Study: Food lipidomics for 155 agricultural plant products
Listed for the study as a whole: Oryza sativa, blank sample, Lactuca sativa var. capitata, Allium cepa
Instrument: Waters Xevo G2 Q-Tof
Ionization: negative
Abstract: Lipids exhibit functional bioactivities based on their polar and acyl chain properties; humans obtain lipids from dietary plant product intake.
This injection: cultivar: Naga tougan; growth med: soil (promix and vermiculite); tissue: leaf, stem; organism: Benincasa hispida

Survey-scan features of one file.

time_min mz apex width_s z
4.90 803.5705 6.6e2 3 -
4.90 439.4198 6.4e2 2 -
4.90 127.0512 3.9e2 2 -
4.90 742.5401 3.3e2 5 -
4.90 142.8830 2.7e2 5 -
4.90 1111.4956 2.4e2 1 -
4.91 745.5584 4.3e2 5 -
4.91 929.5606 2.9e2 1 -
4.91 322.7187 2.0e2 2 -
4.91 124.0508 2.0e2 3 -
4.91 800.5574 5.3e2 2 -
4.91 451.3548 3.9e2 5 -
4.91 221.8416 2.6e2 4 -
4.92 1000.5269 5.0e2 2 -
4.92 912.6618 2.6e2 2 1
4.93 734.6162 5.1e2 4 -
4.93 822.5764 4.4e2 3 -
4.93 801.5429 3.6e2 2 -
4.93 926.4829 2.8e2 2 -
4.93 806.6011 2.2e2 2 -
4.93 320.7202 2.1e2 5 -
4.93 180.8418 6.8e2 5 -
4.93 821.5761 2.7e2 1 -
4.93 986.5292 2.6e2 3 -
4.93 1003.5055 2.5e2 7 -
4.93 990.5083 2.2e2 5 -
4.93 1011.5126 2.1e2 3 -
4.94 844.6544 7.6e2 3 1
4.94 439.4195 4.7e2 4 -
4.94 734.6020 4.2e2 3 1
4.94 761.6257 3.4e2 4 -
4.94 847.5736 3.1e2 3 -
4.94 805.5922 2.0e2 4 -
4.95 744.6463 3.7e2 4 -
4.95 299.2007 3.3e2 3 -
4.95 850.6022 2.1e2 3 -
4.96 1049.5035 6.1e2 4 1
4.96 988.5018 5.4e2 3 -
4.96 974.5264 4.7e2 4 1
4.96 925.4990 4.4e2 3 1
4.96 858.6100 6.4e2 3 -
4.96 761.6408 4.2e2 4 -
4.96 796.6367 4.1e2 4 -
4.96 820.5719 2.9e2 5 -
4.96 788.6193 2.9e2 3 1
4.97 101.9355 2.6e2 4 -
4.97 812.5624 1.9e2 4 -
4.98 974.7163 6.2e2 1 -
4.98 130.0432 2.9e2 3 -
4.98 1084.5092 2.4e2 5 -
4.98 894.6114 2.4e2 3 -
4.99 693.4521 4.9e2 4 -
4.99 956.6214 4.8e2 4 -
4.99 987.5082 4.6e2 3 -
4.99 826.5510 4.2e2 3 -
4.99 134.8957 2.7e2 4 -
4.99 978.5210 2.5e2 2 1
4.99 1037.5445 2.3e2 4 -
4.99 823.5660 3.7e2 1 -
4.99 958.6324 2.2e2 4 -
4.99 987.4873 4.8e2 3 -
4.99 975.7234 4.2e2 3 -
4.99 1112.5058 3.3e2 3 1
4.99 134.0356 2.6e2 20 -
5.00 828.5698 5.5e2 4 1
5.00 997.7151 4.5e2 3 -
5.00 121.0440 2.8e2 1 -
5.00 322.7174 2.5e2 2 -
5.00 670.4548 2.4e2 1 -
5.00 823.5894 2.1e2 3 -
5.00 1021.5390 4.8e2 2 -
5.00 871.6129 2.5e2 4 -
5.01 996.7100 3.7e2 2 -
5.01 137.0135 2.5e2 3 -
5.01 221.8472 2.4e2 3 -
5.01 844.6064 5.4e2 1 -
5.01 532.4398 4.6e2 1 -
5.01 800.5482 2.8e2 2 -
5.01 107.0243 2.1e2 8 -
5.02 180.8381 5.9e2 2 -
5.02 1000.5298 5.0e2 6 -
5.02 946.5776 2.4e2 1 -
5.02 828.6691 5.6e2 1 -
5.02 144.8821 3.2e2 8 -
5.02 672.4721 2.3e2 2 -
5.03 782.5733 5.4e2 2 -
5.03 882.5504 2.9e2 3 -
5.03 950.6756 2.6e2 3 -
5.03 1066.5103 2.0e2 5 -
5.03 831.5996 6.8e2 6 -
5.03 986.5204 4.3e2 3 -
5.03 1014.5158 3.9e2 7 -
5.03 870.6199 2.8e2 4 -
5.03 893.6687 2.3e2 2 -
5.03 148.0525 2.2e2 2 -
5.04 768.5630 2.6e2 3 -
5.04 299.1955 4.0e2 2 -
5.04 973.5455 3.1e2 2 -
5.05 942.6635 3.3e2 2 -
5.05 1016.5227 2.5e2 3 -
